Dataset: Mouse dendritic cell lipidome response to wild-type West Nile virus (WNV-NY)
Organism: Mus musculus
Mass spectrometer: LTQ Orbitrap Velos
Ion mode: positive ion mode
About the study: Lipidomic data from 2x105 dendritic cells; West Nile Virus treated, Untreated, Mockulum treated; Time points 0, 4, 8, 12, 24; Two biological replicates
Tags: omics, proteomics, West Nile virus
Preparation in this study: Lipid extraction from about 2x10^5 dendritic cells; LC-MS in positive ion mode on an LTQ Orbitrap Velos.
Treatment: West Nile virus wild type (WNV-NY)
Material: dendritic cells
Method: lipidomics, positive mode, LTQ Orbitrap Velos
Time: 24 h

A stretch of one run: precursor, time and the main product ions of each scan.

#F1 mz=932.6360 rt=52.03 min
<peaks>
[247.2634]=24
[266.1027]=10
[283.0858]=11
[295.0506]=10
[362.1453]=18
[496.1464]=15
[550.5497]=14
[580.4604]=13
[581.6642]=15
[594.5251]=25
[599.2028]=11
[621.4993]=85
[633.6895]=28
[652.5427]=11
[661.6796]=46
[687.3916]=20
[714.5288]=17
[729.4409]=11
[756.5446]=11
[757.6222]=20
[771.7842]=12
[772.7662]=9
[773.7306]=19
[796.3992]=12
[813.4323]=100
[844.3221]=25
[847.7532]=11
[876.5427]=29
[878.1387]=12
[888.3135]=10
[888.9994]=16
[901.2253]=9
[912.4431]=10
[914.2825]=23
[915.7062]=52
[922.7255]=15
</peaks>

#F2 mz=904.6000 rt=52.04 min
<peaks>
[229.1351]=9
[346.2101]=12
[395.1620]=12
[401.3122]=13
[513.4442]=8
[521.4791]=12
[549.8594]=10
[553.5555]=14
[574.4911]=14
[591.4476]=16
[605.6578]=45
[607.8282]=22
[623.4446]=12
[633.9376]=10
[648.2230]=20
[661.6877]=31
[681.3594]=10
[703.8320]=12
[743.5201]=13
[761.5221]=12
[762.7990]=23
[771.9159]=8
[774.6516]=9
[816.8274]=13
[817.7363]=30
[818.5924]=11
[819.4462]=18
[831.1661]=14
[840.7603]=15
[844.7821]=11
[848.8655]=15
[869.1189]=12
[872.6244]=17
[884.8379]=28
[886.5325]=76
[887.5115]=100
</peaks>

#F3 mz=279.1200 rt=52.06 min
<peaks>
[149.1132]=3
[159.1482]=6
[187.1508]=20
[193.0948]=8
[197.1720]=3
[205.0370]=11
[213.1572]=4
[215.1095]=69
[221.0191]=4
[223.0079]=100
[225.1175]=7
[249.0941]=3
[261.2066]=11
[262.2620]=3
[279.1194]=4
</peaks>

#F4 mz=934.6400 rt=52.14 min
<peaks>
[413.1047]=9
[611.4637]=11
[623.2161]=49
[626.5321]=13
[635.7412]=10
[641.4019]=18
[649.8058]=13
[655.4263]=25
[663.7617]=100
[673.4609]=17
[675.9163]=11
[677.6240]=9
[689.7345]=13
[691.7244]=11
[727.5081]=14
[732.4779]=12
[733.4647]=16
[749.2628]=51
[784.4698]=10
[787.4833]=15
[803.7222]=12
[805.3312]=14
[814.6471]=10
[822.7864]=10
[843.7356]=15
[849.8075]=12
[853.5564]=10
[859.7147]=23
[862.4011]=40
[877.6927]=24
[890.0426]=18
[898.5793]=19
[899.5100]=34
[909.7877]=22
[916.7168]=60
[917.7950]=72
</peaks>

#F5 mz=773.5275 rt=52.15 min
<peaks>
[172.8959]=6
[174.1719]=6
[184.0749]=100
[185.0780]=12
[191.1452]=10
[219.1756]=34
[224.1426]=5
[227.2122]=11
[230.0536]=5
[305.0249]=5
[309.6952]=6
[325.3238]=47
[328.0075]=6
[420.2162]=5
[453.0979]=7
[458.2140]=5
[484.4246]=5
[507.4391]=5
[563.5869]=5
[764.9902]=7
[773.5259]=52
</peaks>

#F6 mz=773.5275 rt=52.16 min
<peaks>
[184.0964]=3
[191.1102]=12
[203.1625]=5
[219.1377]=100
[325.3640]=8
[554.5256]=3
[587.5245]=2
[700.5118]=12
[717.3777]=3
[754.9126]=4
[756.3414]=49
[756.9688]=2
</peaks>

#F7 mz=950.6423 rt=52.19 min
<peaks>
[255.2651]=17
[259.2369]=43
[470.7661]=47
[482.9404]=13
[503.4487]=32
[509.3366]=24
[518.5573]=19
[537.4510]=19
[583.1970]=19
[637.3099]=16
[638.3915]=39
[639.4478]=13
[648.8817]=16
[655.3907]=55
[697.5859]=38
[743.6111]=27
[765.7932]=17
[774.5320]=40
[785.6879]=23
[803.7338]=47
[820.5002]=16
[821.5542]=100
[827.2876]=32
[841.6735]=71
[843.5325]=14
[858.1292]=46
[859.6360]=50
[877.1470]=31
[894.5795]=39
[897.7312]=80
[904.8839]=52
[915.6598]=41
[918.5924]=13
[927.8127]=14
[932.6720]=45
[934.1383]=17
</peaks>

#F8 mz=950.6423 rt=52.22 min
<peaks>
[259.1772]=20
[543.2681]=14
[591.7230]=13
[592.8549]=17
[599.3629]=15
[611.2876]=13
[635.5688]=17
[637.4232]=39
[638.7886]=47
[639.5139]=100
[640.3260]=61
[644.5735]=20
[655.5422]=35
[691.3840]=32
[747.6097]=36
[765.5967]=79
[782.6553]=36
[803.5894]=66
[821.6096]=81
[822.3704]=19
[830.8770]=22
[839.5205]=21
[841.6300]=48
[842.6586]=17
[859.7430]=34
[876.6920]=31
[881.8763]=29
[897.8073]=62
[912.4248]=17
[915.8052]=28
[927.4827]=17
[932.7284]=47
[933.5365]=23
[934.3812]=12
[936.9801]=12
[940.3239]=15
</peaks>

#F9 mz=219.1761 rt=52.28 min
<peaks>
[141.0428]=85
[146.1154]=5
[149.1746]=9
[163.1795]=52
[177.1710]=31
[191.1203]=10
[201.2471]=64
[203.1531]=100
[208.9786]=7
[216.0182]=11
</peaks>

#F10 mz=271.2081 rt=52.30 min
<peaks>
[121.0589]=8
[145.1024]=2
[159.1356]=62
[163.1860]=3
[173.1575]=5
[177.1563]=5
[187.1887]=9
[199.1981]=6
[212.9743]=5
[215.1329]=100
[241.2650]=3
[243.2863]=4
[253.1493]=10
</peaks>

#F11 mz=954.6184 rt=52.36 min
<peaks>
[262.2425]=15
[350.3321]=10
[510.3961]=11
[539.6182]=9
[573.4156]=18
[584.9543]=33
[605.6688]=9
[621.5736]=22
[643.3607]=43
[656.6860]=9
[661.5342]=27
[665.8046]=21
[677.3555]=19
[678.5712]=11
[679.5239]=8
[684.5513]=13
[689.6211]=9
[690.6987]=8
[703.3567]=34
[716.5441]=9
[764.9586]=18
[774.8010]=13
[796.2032]=45
[814.7963]=10
[843.3987]=12
[862.5148]=20
[869.7938]=12
[898.7069]=21
[899.7283]=62
[912.5477]=11
[919.7305]=19
[922.5389]=35
[925.5986]=31
[936.6215]=31
[937.7881]=100
[938.5782]=10
</peaks>

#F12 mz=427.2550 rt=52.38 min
<peaks>
[179.0022]=1
[180.9819]=1
[192.9809]=1
[194.9978]=4
[196.9771]=1
[197.0134]=6
[198.9926]=2
[210.9927]=7
[213.0084]=7
[214.9878]=3
[229.0034]=15
[247.0659]=2
[261.0820]=1
[263.0610]=5
[265.0766]=15
[277.0767]=2
[279.0563]=5
[279.0925]=10
[281.0717]=12
[295.0875]=6
[297.0669]=6
[329.1441]=1
[345.1738]=1
[347.1558]=6
[363.1509]=2
[427.2550]=100
</peaks>
